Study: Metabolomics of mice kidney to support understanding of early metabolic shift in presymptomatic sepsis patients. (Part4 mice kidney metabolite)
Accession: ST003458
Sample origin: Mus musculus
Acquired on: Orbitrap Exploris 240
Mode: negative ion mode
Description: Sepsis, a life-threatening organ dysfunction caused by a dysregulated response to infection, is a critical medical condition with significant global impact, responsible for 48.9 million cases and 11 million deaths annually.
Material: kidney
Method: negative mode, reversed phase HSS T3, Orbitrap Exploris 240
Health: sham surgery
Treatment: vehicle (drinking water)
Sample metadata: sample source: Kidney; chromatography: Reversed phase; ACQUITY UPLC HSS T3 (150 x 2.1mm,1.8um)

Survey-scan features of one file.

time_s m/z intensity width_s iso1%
399 549.217 6.3e4 3 -
399 596.278 5.9e4 3 -
400 380.230 5.4e5 3 -
400 328.224 2.1e5 3 -
400 429.236 2.0e5 5 -
400 241.119 1.8e5 3 -
400 443.251 1.8e5 3 -
400 716.287 7.7e4 3 -
401 378.065 4.2e5 3 -
401 344.183 4.1e5 3 -
401 638.279 4.0e5 3 63
401 523.263 2.7e5 3 -
401 456.282 2.1e5 3 -
401 883.935 1.9e5 3 95
401 380.062 1.2e5 3 -
401 875.451 1.1e5 3 -
401 386.098 1.0e5 3 -
401 748.897 7.4e4 3 -
401 433.257 6.0e4 5 -
402 586.268 5.1e5 3 -
402 693.420 4.9e5 2 -
402 343.096 3.9e5 3 -
402 311.159 3.5e5 3 -
402 576.239 2.5e5 3 -
402 279.148 2.4e5 3 -
402 199.182 2.1e5 3 -
402 754.375 1.9e5 3 -
402 372.100 1.9e5 3 -
402 384.099 1.7e5 3 -
402 348.192 1.5e5 3 -
402 293.114 1.5e5 2 -
402 749.355 1.5e5 3 -
402 379.146 1.3e5 3 -
402 411.084 1.2e5 4 -
402 333.068 1.0e5 3 -
402 503.309 9.4e4 4 -
402 345.097 9.2e4 3 -
402 281.145 8.5e4 3 -
402 170.082 7.9e4 3 -
402 328.149 6.8e4 3 -
402 203.074 6.3e4 3 -
402 173.082 6.3e4 3 -
402 261.124 3.4e5 3 -
402 360.177 3.2e5 4 -
402 259.028 3.1e5 3 -
402 458.262 1.8e5 3 -
402 495.246 1.7e5 3 -
402 563.233 1.7e5 3 34
402 791.907 1.6e5 2 -
402 802.650 1.6e5 3 -
402 802.400 1.5e5 2 -
402 449.240 1.5e5 3 -
402 774.395 1.5e5 2 122
402 395.037 1.3e5 3 -
402 414.167 1.3e5 3 -
402 358.181 1.1e5 3 -
402 512.236 1.1e5 3 -
402 409.091 1.0e5 3 -
402 487.108 8.9e4 3 -
402 911.966 8.5e4 3 -
402 203.087 7.5e4 5 -
402 419.121 6.8e4 3 -
403 591.232 4.7e5 3 -
403 393.199 4.3e5 3 30
403 409.106 3.0e5 3 -
403 872.450 2.3e5 3 92
403 440.035 2.1e5 3 -
403 334.123 2.0e5 3 -
403 517.325 1.5e5 3 -
403 572.305 1.4e5 3 -
403 481.244 1.3e5 3 -
403 389.186 1.3e5 3 -
403 559.259 1.0e5 3 -
403 398.191 6.0e4 3 -
403 428.252 2.5e5 3 -
403 608.367 2.4e5 3 34
403 573.326 2.2e5 3 32
403 373.209 2.1e5 2 -
403 392.183 1.9e5 6 -
403 830.442 1.8e5 2 -
403 302.172 1.8e5 3 -
403 573.276 1.5e5 2 -
403 522.338 9.3e4 3 -
403 431.194 6.0e4 3 -
404 404.192 4.2e5 3 -
404 589.795 3.1e5 3 53
404 685.390 2.3e5 2 40
404 225.008 1.5e5 7 -
404 519.244 9.3e4 3 -
404 518.334 9.2e4 3 -
404 131.071 6.7e4 6 -
404 753.358 6.3e4 3 75
404 414.214 6.2e4 3 -
405 364.188 4.0e5 5 17
405 314.209 3.9e5 3 -
405 371.230 3.9e5 3 19
405 526.280 3.8e5 3 -
405 360.214 3.6e5 3 -
405 259.130 3.4e5 3 -
405 350.172 3.2e5 3 18
405 350.185 2.9e5 3 -
405 553.299 2.6e5 3 -
405 536.309 2.5e5 3 -
405 570.272 2.1e5 3 -
405 428.201 1.6e5 3 -
405 490.304 1.2e5 3 -
405 797.415 9.8e4 3 39
405 243.135 5.5e5 3 -
405 334.177 3.2e5 3 15
405 713.343 2.1e5 3 93
405 403.199 1.8e5 3 -
405 869.484 1.6e5 3 -
405 592.372 1.6e5 3 -
405 207.012 1.5e5 3 -
405 414.180 1.4e5 3 -
405 401.204 1.3e5 3 -
405 492.197 1.3e5 3 -
405 158.082 1.3e5 4 -
405 320.162 1.2e5 3 -
405 424.209 1.1e5 3 -
405 732.842 1.0e5 5 88
405 374.222 9.4e4 3 -
405 384.250 9.4e4 3 -
405 486.257 8.2e4 3 -
405 442.267 8.1e4 4 -
405 517.193 7.8e4 4 -
405 452.238 7.6e4 3 -
405 378.203 7.2e4 5 -
406 401.241 2.6e5 4 19
406 478.211 1.3e5 3 -
406 520.278 1.0e5 3 -
406 464.237 8.5e4 3 -
406 537.187 8.1e4 3 -
406 656.366 7.7e4 3 -
406 606.302 7.5e4 8 -
406 215.092 6.4e4 8 -
407 756.361 5.1e5 3 86
407 675.363 4.5e5 3 57
407 422.078 3.3e5 3 -
407 515.234 2.5e5 3 -
407 790.906 2.3e5 3 76
407 612.337 2.3e5 3 -
407 627.303 2.2e5 3 58
407 677.425 2.1e5 3 -
407 437.217 2.1e5 3 32
407 529.213 2.0e5 3 -
407 516.304 1.6e5 3 -
407 685.425 1.6e5 2 -
407 603.336 1.6e5 3 32
407 522.216 1.4e5 3 -
407 447.246 1.4e5 3 -
407 600.232 1.3e5 3 -
407 443.288 1.3e5 3 -
407 377.081 1.2e5 3 -
407 372.214 1.1e5 3 -
407 474.186 1.0e5 3 -
407 115.921 9.1e4 5 -
407 465.236 8.0e4 3 -
407 532.245 7.9e4 3 -
407 693.380 7.8e4 4 -
407 858.440 6.7e4 3 -
407 203.092 6.5e4 3 -
407 451.197 6.4e4 4 -
407 974.819 4.1e5 3 -
407 846.379 2.5e5 3 90
407 159.066 1.8e5 5 -
407 496.314 1.6e5 3 -
407 333.007 1.3e5 3 -
407 533.223 1.2e5 3 -
407 115.076 1.2e5 4 -
407 500.237 1.0e5 3 -
407 841.860 1.0e5 3 -
407 471.258 9.8e4 3 -
407 789.355 8.9e4 3 -
407 372.178 8.2e4 3 -
407 535.277 7.9e4 2 -
407 225.113 7.0e4 3 -
407 603.281 6.6e4 3 -
407 458.244 6.1e4 4 -
408 435.239 4.3e5 3 18
408 445.267 3.5e5 3 20
408 314.172 2.5e5 3 -
408 780.887 2.2e5 3 73
408 462.257 2.2e5 3 19
408 344.219 1.9e5 3 -
408 506.212 1.7e5 3 -
408 773.386 9.4e4 4 -
408 179.035 8.0e4 3 -
408 692.374 6.8e4 3 -
408 528.316 6.5e4 3 -
409 728.493 4.7e5 3 -
409 483.240 3.7e5 3 25
409 428.149 2.6e5 3 -
409 513.200 2.4e5 3 -
409 387.207 2.2e5 3 -
409 396.211 2.0e5 3 -
409 135.902 1.8e5 22 -
409 427.141 1.3e5 3 -
409 572.403 1.1e5 3 -
409 464.199 1.1e5 3 -
409 722.454 9.3e4 3 -
409 418.120 8.6e4 3 -
409 137.899 7.5e4 8 -
409 748.861 4.3e5 3 66
409 516.268 4.1e5 3 -
409 461.089 3.0e5 3 -
409 430.160 2.9e5 3 -
409 670.342 2.4e5 3 34
409 643.440 2.3e5 3 -
409 378.167 1.6e5 4 -
409 503.251 1.5e5 3 -
409 497.157 1.5e5 3 -
409 384.155 1.4e5 3 -
409 544.263 1.3e5 3 -
409 837.460 1.2e5 3 121
409 499.291 8.1e4 3 -
409 798.915 7.8e4 3 106
409 138.907 6.2e4 26 -
410 557.294 4.5e5 3 26
410 720.351 2.7e5 3 66
410 701.378 2.1e5 3 -
410 428.201 2.0e5 3 -
410 67.377 1.7e5 3 -
410 394.902 8.8e4 24 -
410 463.199 8.3e4 3 -
410 854.571 7.7e4 3 -
411 345.143 5.1e5 3 18
411 412.049 5.0e5 3 20
411 903.496 5.0e5 3 93
411 377.081 4.8e5 4 20
411 654.236 4.5e5 3 47
411 204.070 2.8e5 2 -
411 693.419 2.5e5 3 -
411 644.208 2.5e5 3 55
411 418.084 2.4e5 3 16
411 413.131 2.4e5 4 23
411 709.395 2.3e5 3 -
411 926.499 2.3e5 3 76
411 406.084 2.1e5 3 -
411 405.251 1.8e5 3 -
411 439.235 1.8e5 3 28
411 472.267 1.7e5 3 -
411 445.068 1.5e5 3 -
411 367.052 1.5e5 3 -
411 545.226 1.2e5 3 -
411 362.133 1.2e5 3 -
411 247.119 1.2e5 3 -
411 523.011 1.1e5 3 -
411 171.103 1.1e5 3 -
411 770.369 1.1e5 3 -
411 315.130 1.1e5 3 -
411 431.233 1.0e5 3 -
411 467.210 1.0e5 3 -
411 203.082 1.0e5 5 -
411 402.020 9.6e4 3 -
411 387.225 8.1e4 3 -
411 360.078 7.0e4 3 -
411 321.163 6.8e4 3 -
411 376.073 6.3e4 3 -
411 403.028 6.0e4 3 -
411 300.193 4.8e5 3 14
411 821.417 4.4e5 3 92
411 964.512 4.1e5 3 95
411 313.132 3.4e5 3 -
411 578.356 3.3e5 3 39
411 663.409 2.8e5 3 -
411 646.350 2.5e5 3 83
411 396.160 1.9e5 3 -
411 208.062 1.7e5 3 -
411 230.140 1.6e5 3 -
411 679.404 1.5e5 3 -
411 385.246 1.2e5 3 -
411 609.237 1.1e5 3 -
411 529.249 1.1e5 3 -
411 919.910 1.0e5 3 -
411 224.056 1.0e5 3 -
411 236.979 9.7e4 4 -
411 431.251 9.7e4 4 -
411 499.239 9.5e4 3 -
411 543.316 8.8e4 3 -
411 788.358 8.7e4 3 -
411 340.151 8.6e4 3 -
411 521.335 8.2e4 3 -
411 421.222 8.1e4 3 -
411 261.092 7.4e4 3 -
411 608.366 7.3e4 3 -
411 393.125 7.3e4 3 -
412 401.240 4.6e5 3 19
412 674.373 3.9e5 3 32
412 415.256 2.5e5 3 23
412 474.239 2.4e5 3 -
412 748.462 2.3e5 3 -
412 624.268 1.6e5 3 -
412 614.239 9.9e4 3 -
412 570.221 9.6e4 2 -
412 666.338 8.3e4 3 -
412 414.186 7.1e4 3 -
413 584.291 2.8e5 3 -
413 588.341 2.7e5 3 -
413 516.305 2.5e5 3 -
413 506.276 2.4e5 3 -
413 470.299 2.2e5 3 -
413 303.102 2.2e5 3 -
413 806.412 2.1e5 2 68
413 429.236 1.9e5 3 -
413 340.224 1.8e5 3 -
413 443.251 1.4e5 3 -
413 859.908 1.2e5 2 113
413 499.169 1.1e5 3 -
413 533.294 1.1e5 3 -
413 479.200 9.4e4 3 -
413 394.198 7.9e4 4 -
413 755.869 2.6e5 3 79
413 217.108 1.8e5 3 -
413 665.368 1.7e5 2 44
413 605.331 1.7e5 3 -
413 662.374 1.4e5 3 57
413 682.362 1.4e5 3 55
413 714.859 1.2e5 3 -
413 678.311 1.2e5 3 -
413 403.199 1.2e5 4 44
413 131.071 1.1e5 7 -
413 347.135 1.1e5 4 -
413 628.317 9.0e4 3 -
413 672.809 8.2e4 3 84
413 958.493 7.8e4 3 120
413 575.353 7.3e4 4 -
413 550.302 7.2e4 3 -
414 856.935 3.8e5 3 84
414 387.204 3.4e5 3 -
414 501.197 3.1e5 3 -
414 362.208 3.1e5 3 -
414 243.135 2.8e5 3 -
414 433.209 2.4e5 3 -
414 521.298 1.8e5 3 -
414 450.200 1.5e5 2 -
414 357.128 1.4e5 3 -
414 487.277 1.1e5 3 -
414 616.800 1.1e5 3 -
414 722.344 1.0e5 3 -
414 485.221 9.9e4 7 -
414 477.250 9.6e4 3 -
414 570.326 9.1e4 3 -
414 471.207 8.7e4 3 -
415 289.141 4.6e5 3 15
415 683.355 2.3e5 3 -
415 428.201 2.0e5 3 -
415 883.427 1.4e5 3 -
415 579.310 1.3e5 4 73
415 397.245 1.1e5 4 -
415 198.114 1.1e5 3 -
415 444.196 1.1e5 5 -
415 507.246 9.8e4 3 -
415 562.267 9.4e4 3 -
415 602.314 7.7e4 4 100
415 377.204 6.0e4 3 -
415 454.267 4.9e5 3 21
415 528.341 3.3e5 3 29
415 564.317 2.9e5 3 28
415 642.333 2.2e5 3 -
415 206.082 2.2e5 3 -
415 950.463 2.1e5 3 51
415 574.346 1.8e5 3 -
415 591.336 1.5e5 3 -
415 392.183 1.2e5 3 -
415 567.265 9.8e4 3 -
415 661.805 7.8e4 4 -
415 797.421 7.3e4 3 -
416 321.044 4.3e5 3 15
416 600.290 4.1e5 3 58
416 626.352 3.7e5 3 32
416 372.214 2.8e5 5 18
416 740.346 2.2e5 3 -
416 159.066 2.1e5 3 -
416 883.940 2.0e5 3 98
416 462.186 1.9e5 4 -
416 689.348 1.5e5 2 -
416 515.233 1.2e5 4 -
416 664.326 7.1e4 3 -
416 447.246 6.4e4 4 -
416 934.466 6.3e4 4 -
417 762.383 5.2e5 3 45
417 371.230 4.5e5 5 15
417 358.198 4.2e5 3 14
417 747.354 3.9e5 3 40
417 405.214 3.7e5 5 24
417 201.113 2.5e5 3 -
417 274.166 2.4e5 3 -
417 249.023 1.8e5 3 -
417 744.361 1.6e5 3 43
417 603.277 1.4e5 3 -
417 415.256 1.2e5 3 -
417 430.210 8.4e4 3 -
417 892.513 7.8e4 3 -
417 956.527 6.8e4 3 -
417 130.937 6.7e4 10 -
417 504.319 6.2e4 4 -
417 406.198 2.5e5 3 23
417 547.239 1.5e5 3 -
417 332.162 1.4e5 5 23
